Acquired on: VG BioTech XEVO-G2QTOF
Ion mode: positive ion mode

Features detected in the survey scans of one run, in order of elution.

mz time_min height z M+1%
151.981 12.94 1.3e2 - -
213.889 12.94 1.9e2 - -
130.008 12.95 2.5e2 - -
124.960 12.95 1.3e2 - -
144.981 12.96 2.9e2 - -
223.983 12.96 2.7e2 - -
143.961 12.96 2.3e2 - -
146.978 12.96 1.6e2 - -
183.985 12.96 1.4e2 - -
159.966 12.96 1.7e2 - -
102.033 12.96 1.6e2 - -
274.857 12.97 2.4e2 - -
158.001 12.97 2.3e2 - -
143.957 12.97 1.8e2 - -
114.018 12.97 1.1e2 - -
139.989 12.98 3.3e2 - -
223.995 12.98 2.1e2 - -
152.994 12.98 1.8e2 - -
90.007 12.98 1.6e2 - -
153.958 12.98 1.1e2 - -
141.981 12.99 2.9e2 - -
139.965 12.99 2.9e2 - -
90.508 12.99 2.9e2 - -
111.984 12.99 2.4e2 - -
242.881 12.99 2.0e2 - -
108.021 12.99 1.5e2 - -
108.960 12.99 1.2e2 - -
183.962 12.99 1.2e2 - -
190.479 12.99 1.1e2 - -
109.022 13.00 2.2e2 - -
137.987 13.00 1.3e2 - -
200.994 13.01 2.1e2 - -
172.956 13.01 2.0e2 - -
156.969 13.04 2.8e2 - -
140.994 13.04 2.2e2 - -
176.970 13.04 1.8e2 - -
128.970 13.04 1.4e2 - -
115.963 13.04 1.4e2 - -
142.958 13.05 2.4e2 - -
196.993 13.05 1.4e2 - -
287.888 13.05 1.4e2 - -
193.927 13.05 1.3e2 - -
178.989 13.06 2.3e2 - -
219.929 13.06 2.0e2 - -
117.935 13.06 1.1e2 - -
147.971 13.08 2.3e2 - -
168.963 13.08 1.5e2 - -
304.893 13.08 1.2e2 - -
155.992 13.09 2.6e2 - -
140.998 13.09 1.6e2 - -
115.966 13.09 1.5e2 - -
259.895 13.09 1.1e2 - -
287.884 13.09 1.1e2 - -
159.968 13.10 3.4e2 - -
183.986 13.10 3.3e2 - -
181.978 13.10 2.6e2 - -
110.519 13.10 2.6e2 - -
303.881 13.10 1.9e2 - -
183.965 13.10 1.5e2 - -
178.466 13.10 1.2e2 - -
88.511 13.11 1.5e2 - -
113.018 13.11 1.4e2 - -
153.012 13.11 1.2e2 - -
90.008 13.12 1.4e2 - -
167.980 13.12 1.4e2 - -
128.969 13.13 2.2e2 - -
193.930 13.13 1.3e2 - -
181.975 13.14 1.7e2 - -
149.930 13.14 1.7e2 - -
139.959 13.14 1.5e2 - -
170.469 13.14 1.3e2 - -
138.980 13.14 1.1e2 - -
195.995 13.17 2.8e2 - -
137.963 13.17 2.5e2 - -
140.990 13.17 1.4e2 - -
102.035 13.17 1.4e2 - -
125.984 13.17 1.2e2 - -
128.972 13.18 2.6e2 - -
114.966 13.18 1.6e2 - -
137.986 13.18 1.3e2 - -
208.941 13.18 1.3e2 - -
159.961 13.19 3.0e2 - -
142.989 13.19 1.1e2 - -
187.959 13.20 1.6e2 - -
90.503 13.20 1.3e2 - -
223.988 13.20 1.2e2 - -
147.930 13.21 2.1e2 - -
89.937 13.21 1.3e2 - -
242.893 13.21 1.1e2 - -
97.967 13.22 3.0e2 - -
135.943 13.22 1.5e2 - -
159.970 13.23 3.0e2 - -
219.928 13.23 1.6e2 - -
137.988 13.23 1.2e2 - -
111.972 13.23 1.1e2 - -
275.886 13.24 2.2e2 - -
140.995 13.25 1.8e2 - -
96.961 13.26 3.0e2 - -
97.969 13.26 2.2e2 - -
110.521 13.26 1.8e2 - -
143.963 13.26 1.7e2 - -
184.958 13.27 1.4e2 - -
169.974 13.28 3.5e2 - -
96.960 13.28 2.8e2 - -
112.015 13.28 2.4e2 - -
183.962 13.28 1.1e2 - -
180.994 13.28 1.1e2 - -
97.967 13.31 3.2e2 - -
199.988 13.31 3.0e2 - -
145.952 13.31 1.3e2 - -
176.970 13.31 1.3e2 - -
172.979 13.32 2.1e2 - -
193.924 13.32 1.3e2 - -
287.890 13.32 1.1e2 - -
163.939 13.34 1.8e2 - -
107.948 13.34 1.4e2 - -
186.978 13.35 2.1e2 - -
114.970 13.35 1.5e2 - -
140.999 13.35 1.2e2 - -
142.958 13.36 2.4e2 - -
148.976 13.36 1.1e2 - -
182.961 13.37 3.0e2 - -
99.969 13.37 1.1e2 - -
258.883 13.40 3.3e2 - -
156.968 13.40 3.1e2 - -
180.991 13.40 1.6e2 - -
184.992 13.42 2.4e2 - -
117.934 13.42 2.3e2 - -
183.992 13.42 1.4e2 - -
156.963 13.45 3.2e2 - -
140.950 13.45 1.8e2 - -
140.995 13.45 1.7e2 - -
186.981 13.46 2.8e2 - -
163.937 13.46 2.2e2 - -
126.970 13.46 1.2e2 - -
145.929 13.47 2.1e2 - -
169.982 13.47 1.5e2 - -
201.860 13.47 1.1e2 - -
187.964 13.47 2.5e2 - -
161.969 13.49 1.8e2 - -
303.890 13.49 1.2e2 - -
117.935 13.50 2.7e2 - -
146.938 13.51 1.4e2 - -
163.966 13.51 1.4e2 - -
89.939 13.53 1.4e2 - -
111.021 13.54 1.7e2 - -
276.894 13.54 1.3e2 - -
156.966 13.55 2.9e2 - -
199.991 13.55 2.0e2 - -
275.887 13.55 1.8e2 - -
200.975 13.55 1.6e2 - -
131.969 13.55 1.4e2 - -
141.979 13.55 1.3e2 - -
97.968 13.55 3.5e2 - -
191.936 13.55 1.3e2 - -
246.867 13.55 1.1e2 - -
258.885 13.58 2.4e2 - -
182.963 13.58 2.4e2 - -
161.972 13.58 1.8e2 - -
145.955 13.59 1.9e2 - -
164.949 13.59 1.9e2 - -
263.860 13.59 1.2e2 - -
111.970 13.59 1.1e2 - -
161.968 13.60 2.3e2 - -
100.931 13.60 1.4e2 - -
184.964 13.60 1.3e2 - -
146.938 13.62 2.5e2 - -
180.990 13.62 1.3e2 - -
187.963 13.63 2.5e2 - -
131.970 13.63 1.6e2 - -
133.949 13.63 1.3e2 - -
128.970 13.63 1.2e2 - -
193.929 13.63 1.2e2 - -
275.887 13.64 1.4e2 - -
287.891 13.64 1.4e2 - -
142.993 13.65 1.2e2 - -
163.968 13.65 1.2e2 - -
145.927 13.66 2.6e2 - -
183.987 13.66 2.3e2 - -
140.994 13.66 1.5e2 - -
146.934 13.67 2.5e2 - -
169.980 13.67 1.3e2 - -
180.987 13.67 1.2e2 - -
223.065 13.67 1.1e2 - -
140.996 13.67 1.7e2 - -
171.997 13.67 1.2e2 - -
258.889 13.68 2.2e2 - -
241.892 13.68 1.1e2 - -
117.931 13.69 2.4e2 - -
161.968 13.69 2.2e2 - -
169.964 13.69 1.3e2 - -
182.961 13.71 2.8e2 - -
241.882 13.71 1.7e2 - -
154.990 13.74 1.7e2 - -
186.978 13.74 1.8e2 - -
202.952 13.74 1.6e2 - -
303.881 13.74 1.3e2 - -
133.950 13.74 1.2e2 - -
145.952 13.75 1.4e2 - -
193.929 13.75 1.3e2 - -
199.985 13.76 1.1e2 - -
258.884 13.76 1.9e2 - -
131.931 13.76 1.3e2 - -
157.972 13.76 1.2e2 - -
117.933 13.77 3.5e2 - -
164.948 13.77 2.5e2 - -
97.971 13.77 2.1e2 - -
287.889 13.77 1.4e2 - -
171.994 13.78 1.5e2 - -
223.064 13.78 1.1e2 - -
161.972 13.79 2.4e2 - -
304.888 13.79 1.1e2 - -
183.991 13.79 1.5e2 - -
161.965 13.79 1.3e2 - -
116.948 13.79 1.1e2 - -
153.127 13.79 1.1e2 - -
241.888 13.80 1.4e2 - -
263.866 13.80 1.9e2 - -
187.962 13.81 1.9e2 - -
200.971 13.81 1.1e2 - -
182.959 13.82 2.2e2 - -
107.955 13.82 1.1e2 - -
182.965 13.83 2.0e2 - -
154.968 13.83 1.8e2 - -
153.126 13.83 1.1e2 - -
241.875 13.83 1.3e2 - -
171.992 13.84 1.5e2 - -
154.993 13.84 1.2e2 - -
187.966 13.85 1.8e2 - -
241.881 13.85 1.5e2 - -
156.963 13.85 1.2e2 - -
186.984 13.88 1.5e2 - -
193.928 13.88 1.4e2 - -
200.977 13.88 1.2e2 - -
172.980 13.88 1.1e2 - -
164.951 13.89 2.1e2 - -
154.985 13.90 1.4e2 - -
172.956 13.91 1.4e2 - -
171.989 13.91 1.3e2 1 16
202.955 13.91 1.2e2 - -
241.887 13.92 1.4e2 - -
171.993 13.92 1.2e2 - -
154.963 13.92 1.1e2 - -
145.929 13.93 3.0e2 - -
164.949 13.93 2.5e2 - -
131.930 13.93 1.4e2 - -
180.987 13.93 1.1e2 - -
116.950 13.93 1.1e2 - -
100.930 13.95 1.4e2 - -
145.954 13.95 2.0e2 - -
139.970 13.95 1.4e2 - -
96.963 13.96 1.7e2 - -
156.965 13.96 1.7e2 - -
131.967 13.96 1.4e2 - -
200.973 13.96 1.1e2 - -
187.963 13.98 2.2e2 - -
136.958 13.98 3.0e2 - -
154.988 13.98 1.3e2 - -
182.961 13.99 1.8e2 - -
161.972 13.99 2.2e2 - -
97.969 14.00 2.7e2 - -
241.883 14.00 2.4e2 1 19
154.971 14.01 1.2e2 - -
258.882 14.03 1.7e2 - -
145.951 14.04 1.5e2 - -
164.945 14.05 2.3e2 - -
145.932 14.05 2.5e2 - -
235.871 14.06 1.4e2 - -
184.990 14.06 2.2e2 - -
171.991 14.06 1.3e2 - -
156.972 14.07 1.3e2 - -
258.886 14.10 2.2e2 - -
142.961 14.10 3.3e2 - -
169.974 14.10 1.3e2 - -
280.867 14.10 1.1e2 - -
241.879 14.11 1.4e2 - -
186.982 14.11 1.2e2 - -
131.930 14.11 1.2e2 - -
161.970 14.12 2.0e2 - -
112.952 14.13 1.2e2 - -
100.932 14.13 1.3e2 - -
139.966 14.14 2.6e2 - -
131.972 14.14 1.4e2 - -
154.990 14.15 1.9e2 - -
241.888 14.15 1.8e2 - -
140.995 14.15 1.8e2 - -
186.977 14.15 1.2e2 - -
183.964 14.15 1.1e2 - -
263.864 14.18 1.2e2 - -
169.981 14.18 1.1e2 - -
147.935 14.19 1.3e2 - -
171.995 14.19 2.2e2 - -
164.953 14.19 1.3e2 - -
223.066 14.19 1.2e2 - -
183.990 14.19 1.1e2 - -
184.989 14.22 2.4e2 - -
96.961 14.22 1.9e2 - -
146.938 14.22 3.3e2 - -
154.970 14.22 1.4e2 - -
303.889 14.23 1.3e2 - -
235.866 14.23 1.1e2 - -
145.957 14.23 1.3e2 - -
199.990 14.23 1.2e2 - -
107.954 14.24 1.3e2 - -
117.935 14.24 3.1e2 - -
186.981 14.25 1.7e2 - -
131.971 14.25 1.3e2 - -
149.929 14.25 1.1e2 - -
145.923 14.25 1.1e2 - -
156.965 14.27 2.4e2 - -
146.935 14.27 1.9e2 - -
136.957 14.28 2.4e2 - -
117.930 14.28 1.4e2 - -
143.958 14.29 3.1e2 - -
142.960 14.29 3.0e2 - -
146.938 14.29 2.3e2 - -
171.991 14.29 2.3e2 - -
145.931 14.30 3.1e2 - -
169.977 14.30 1.8e2 - -
182.959 14.30 1.6e2 - -
193.931 14.31 1.1e2 - -
147.932 14.31 1.3e2 - -
241.885 14.31 1.2e2 - -
164.949 14.34 2.2e2 - -
117.937 14.34 2.8e2 - -
161.971 14.36 1.7e2 - -
154.964 14.37 1.8e2 - -
183.987 14.37 1.5e2 - -
276.897 14.38 1.1e2 - -
107.950 14.39 3.1e2 - -
169.980 14.39 1.7e2 - -
161.971 14.39 1.6e2 - -
128.974 14.39 1.4e2 - -
188.962 14.40 1.4e2 - -
133.950 14.40 1.4e2 - -
153.127 14.41 1.1e2 - -
187.972 14.42 1.3e2 - -
186.980 14.42 1.9e2 - -
164.947 14.42 1.2e2 - -
171.998 14.43 1.8e2 - -
136.953 14.43 2.5e2 - -
303.885 14.43 1.2e2 - -
154.971 14.44 1.2e2 - -
187.962 14.45 1.2e2 - -
142.960 14.46 2.1e2 - -
263.868 14.46 1.7e2 - -
156.970 14.46 1.2e2 - -
131.966 14.46 1.1e2 - -
136.956 14.46 1.1e2 - -
89.942 14.46 1.1e2 - -
171.994 14.46 2.6e2 - -
96.961 14.49 1.8e2 - -
164.951 14.49 1.1e2 - -
156.965 14.50 2.3e2 - -
145.954 14.50 1.6e2 - -
97.968 14.50 3.4e2 - -
145.929 14.52 2.7e2 - -
154.990 14.52 1.8e2 - -
128.972 14.53 1.6e2 - -
117.938 14.53 2.5e2 - -
187.967 14.53 1.6e2 - -
171.991 14.54 1.6e2 - -
156.967 14.54 2.5e2 - -
142.965 14.54 1.8e2 - -
131.966 14.54 1.3e2 - -
107.948 14.55 1.6e2 - -
153.960 14.55 1.4e2 - -
275.891 14.55 1.3e2 - -
97.966 14.56 1.8e2 - -
117.934 14.56 3.4e2 - -
145.953 14.56 1.5e2 - -
133.950 14.57 1.3e2 - -
187.962 14.57 1.7e2 - -
182.968 14.57 1.2e2 - -
154.969 14.58 1.4e2 - -
199.984 14.58 1.1e2 - -
107.951 14.59 2.7e2 - -
263.865 14.59 1.2e2 - -
161.968 14.60 1.6e2 - -
145.960 14.60 1.4e2 - -
184.962 14.60 1.3e2 - -
184.980 14.61 1.8e2 - -
262.857 14.61 1.2e2 - -
241.881 14.63 1.4e2 - -
140.997 14.63 1.2e2 - -
182.960 14.64 1.6e2 - -
258.888 14.64 1.4e2 - -
147.952 14.64 1.1e2 - -
145.931 14.65 2.6e2 - -
159.963 14.65 2.7e2 - -
145.933 14.66 1.6e2 - -
158.005 14.66 1.2e2 - -
184.987 14.66 3.1e2 - -
145.927 14.67 3.5e2 - -
142.960 14.67 2.8e2 - -
187.959 14.67 2.2e2 - -
169.978 14.67 1.4e2 - -
142.957 14.68 2.6e2 - -
241.887 14.69 1.8e2 - -
303.883 14.69 1.4e2 - -
